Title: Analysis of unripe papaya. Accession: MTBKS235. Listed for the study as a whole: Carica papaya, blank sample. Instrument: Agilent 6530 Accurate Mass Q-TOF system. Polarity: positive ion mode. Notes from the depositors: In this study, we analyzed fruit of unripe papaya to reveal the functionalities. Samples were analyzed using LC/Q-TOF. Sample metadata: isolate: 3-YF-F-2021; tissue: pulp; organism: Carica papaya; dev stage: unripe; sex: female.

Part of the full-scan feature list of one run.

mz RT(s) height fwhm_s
674.441 2478 1.3e3 6
114.090 2478 1.3e3 21
698.576 2478 1.3e3 6
447.344 2478 3.7e3 19
732.543 2478 2.3e3 18
730.511 2479 1.8e3 1
740.529 2479 1.9e3 1
834.547 2480 1.3e3 2
788.540 2481 1.9e3 9
790.559 2481 1.5e3 13
714.496 2481 1.3e3 6
674.439 2482 1.6e3 11
879.576 2482 1.6e3 3
731.522 2482 1.3e3 7
799.560 2482 2.2e3 22
130.050 2482 1.8e3 42
798.555 2483 4.0e3 26
782.562 2484 3.0e3 30
761.218 2484 1.4e3 12
650.434 2484 1.4e3 8
730.522 2484 2.5e3 12
788.544 2484 1.8e3 10
802.581 2484 1.3e3 11
690.438 2485 2.6e3 14
517.429 2485 1.8e3 2
783.567 2485 1.5e3 20
742.533 2485 1.5e3 13
801.577 2485 2.6e3 23
566.305 2487 3.3e3 14
816.614 2487 2.5e3 20
592.320 2487 2.1e3 13
716.517 2487 3.2e3 18
730.509 2487 2.2e3 8
741.522 2487 2.0e3 16
761.571 2487 2.7e3 22
488.390 2488 1.4e3 10
757.554 2488 1.5e3 16
740.520 2488 3.7e3 15
599.497 2488 1.4e3 17
717.521 2489 1.6e3 14
756.549 2489 2.7e3 21
398.228 2489 1.3e3 2
730.517 2489 1.9e3 5
776.567 2490 2.8e3 22
622.332 2490 1.5e3 5
790.555 2491 1.3e3 7
788.540 2491 1.3e3 8
172.097 2491 2.3e3 18
608.383 2491 1.7e3 8
812.519 2492 1.3e3 10
881.581 2493 1.8e3 23
398.230 2493 1.3e3 16
876.556 2493 1.4e3 10
573.482 2495 2.0e3 16
857.511 2496 1.9e3 14
880.582 2497 3.9e3 24
900.556 2497 1.9e3 18
714.501 2497 1.8e3 32
576.502 2497 3.7e3 17
902.569 2497 2.0e3 21
904.583 2497 1.9e3 18
261.112 2498 1.6e3 2
239.126 2498 3.1e3 2
797.533 2498 3.0e3 36
903.572 2498 1.3e3 11
781.550 2498 3.9e3 27
758.218 2499 1.6e3 13
182.188 2500 1.3e3 17
155.140 2502 1.4e3 3
172.095 2503 2.4e3 2
822.554 2504 1.5e3 8
172.099 2504 1.6e3 2
228.195 2504 2.0e3 16
114.091 2508 1.4e3 17
130.158 2509 1.8e3 45
112.086 2510 1.8e3 34
155.143 2511 1.3e3 3
172.097 2513 2.4e3 33
230.246 2513 1.4e3 16
261.108 2514 2.8e3 47
118.086 2516 4.1e3 52
141.112 2516 2.5e3 12
149.023 2518 1.3e3 12
114.090 2519 1.8e3 36
228.195 2520 1.7e3 31
130.050 2521 1.6e3 27
239.127 2528 4.2e3 97
270.168 2529 1.3e3 6
107.070 2532 1.3e3 13
163.131 2533 3.9e3 78
130.050 2540 1.6e3 17
172.097 2542 2.0e3 10
171.148 2544 2.0e3 14
241.001 2550 1.4e3 4
282.029 2554 1.6e3 6
241.001 2555 2.9e3 2
66.019 2555 2.2e3 18
265.014 2556 3.7e3 19
184.968 2556 2.0e3 5
144.981 2556 1.6e3 17
183.963 2556 2.3e3 15
268.944 2556 1.3e3 2
185.065 2557 1.8e3 7
241.002 2557 3.5e3 18
169.051 2557 2.0e3 17
242.002 2558 1.4e3 9
257.941 2558 1.3e3 2
184.963 2558 2.7e3 5
152.036 2558 3.2e3 24
153.032 2558 2.7e3 23
243.002 2558 1.4e3 9
267.012 2558 1.3e3 11
128.024 2559 3.0e3 19
296.941 2559 2.2e3 14
68.983 2559 2.0e3 17
143.959 2559 1.4e3 4
282.029 2559 1.7e3 10
266.014 2559 1.3e3 10
224.989 2560 4.2e3 16
129.022 2560 2.4e3 24
297.942 2560 1.3e3 8
184.969 2561 2.3e3 5
268.947 2561 1.3e3 7
337.967 2561 1.8e3 13
170.048 2562 1.6e3 19
144.983 2562 1.4e3 2
184.974 2563 1.9e3 3
185.064 2565 1.8e3 10
128.071 2565 1.4e3 8
312.919 2567 1.9e3 8
257.940 2567 1.7e3 10
256.980 2568 1.4e3 6
141.959 2569 1.3e3 5
184.982 2569 2.6e3 11
145.954 2569 1.3e3 14
257.940 2571 1.6e3 2
144.982 2571 1.7e3 12
171.148 2571 1.3e3 13
312.920 2571 1.5e3 9
99.969 2572 2.2e3 29
239.965 2573 4.1e3 21
256.979 2574 1.9e3 11
118.086 2574 1.7e3 36
328.895 2574 1.5e3 7
257.939 2575 1.7e3 3
214.916 2577 3.6e3 22
143.958 2577 2.9e3 33
129.024 2578 1.4e3 2
140.961 2578 1.6e3 9
239.128 2579 2.2e3 12
240.996 2579 1.3e3 4
255.939 2580 1.5e3 9
328.894 2581 1.3e3 4
129.022 2582 1.4e3 14
256.980 2582 1.5e3 5
224.989 2583 1.3e3 7
239.965 2585 2.9e3 14
239.126 2585 2.1e3 9
261.108 2589 1.3e3 15
146.981 2591 1.3e3 8
214.914 2593 2.9e3 18
128.025 2593 1.3e3 2
184.980 2594 1.4e3 1
171.147 2594 1.3e3 3
128.023 2596 1.6e3 11
239.128 2596 2.1e3 3
140.960 2600 1.5e3 14
239.127 2601 2.0e3 30
118.086 2601 1.4e3 20
223.987 2601 2.8e3 5
255.938 2602 1.6e3 18
223.986 2604 2.0e3 2
184.983 2606 1.4e3 2
182.973 2606 1.9e3 3
223.988 2609 2.5e3 17
182.969 2611 2.0e3 2
182.973 2611 1.7e3 3
158.973 2613 1.5e3 4
146.980 2616 2.3e3 63
158.970 2616 1.6e3 10
152.035 2616 1.6e3 6
163.074 2617 1.5e3 12
239.129 2617 1.7e3 3
143.958 2619 1.3e3 8
182.972 2621 1.7e3 8
223.987 2622 2.7e3 37
163.131 2622 2.5e3 33
158.972 2622 1.7e3 6
214.915 2622 1.6e3 7
182.973 2627 1.8e3 5
239.969 2627 1.3e3 2
255.938 2628 2.2e3 13
163.074 2628 1.4e3 24
153.948 2631 1.5e3 8
128.023 2631 1.4e3 14
239.127 2632 1.5e3 7
214.913 2633 1.7e3 16
152.036 2633 1.6e3 48
149.952 2634 3.7e3 89
182.972 2634 2.0e3 10
146.982 2641 1.8e3 3
151.949 2643 2.4e3 47
214.911 2643 2.0e3 3
239.127 2644 1.3e3 2
140.953 2644 1.3e3 2
198.938 2645 1.7e3 6
255.937 2645 2.3e3 10
198.941 2648 1.6e3 5
153.949 2650 1.8e3 31
182.977 2651 1.8e3 2
122.964 2651 2.1e3 21
214.913 2653 2.0e3 12
198.939 2653 1.8e3 8
214.916 2656 1.5e3 2
163.131 2657 2.2e3 5
158.970 2659 2.3e3 35
223.987 2659 2.1e3 2
163.130 2659 1.7e3 1
158.968 2659 2.4e3 1
146.979 2659 1.4e3 2
255.938 2660 2.4e3 9
239.966 2661 1.3e3 11
151.949 2661 2.0e3 33
255.941 2662 2.0e3 2
146.981 2662 1.5e3 2
214.914 2664 1.8e3 9
198.941 2664 1.7e3 21
255.937 2664 2.3e3 7
182.974 2665 2.3e3 13
146.979 2665 1.4e3 4
122.964 2665 2.3e3 15
158.968 2666 2.4e3 4
223.987 2667 2.4e3 7
182.976 2669 2.4e3 5
158.971 2669 2.7e3 6
214.914 2670 1.9e3 6
128.023 2670 1.3e3 13
158.968 2670 2.4e3 3
146.981 2671 1.8e3 8
152.037 2671 1.6e3 30
163.132 2672 1.8e3 13
223.988 2672 2.5e3 3
163.132 2674 1.7e3 4
158.971 2674 2.4e3 6
255.937 2675 2.3e3 9
214.915 2677 1.6e3 12
198.938 2679 1.6e3 9
163.131 2679 1.5e3 3
153.033 2679 1.3e3 25
223.989 2680 2.5e3 14
128.025 2682 1.5e3 21
198.941 2683 1.4e3 3
230.889 2684 1.3e3 4
214.913 2685 1.6e3 10
153.949 2686 1.4e3 25
182.978 2686 1.9e3 2
239.966 2689 1.3e3 11
214.917 2690 1.5e3 3
158.969 2691 2.9e3 16
255.939 2691 2.4e3 13
198.943 2691 1.4e3 5
182.975 2694 2.3e3 8
149.951 2694 3.1e3 1
128.025 2694 1.4e3 7
151.952 2694 2.0e3 2
158.969 2695 2.6e3 4
152.039 2697 1.5e3 1
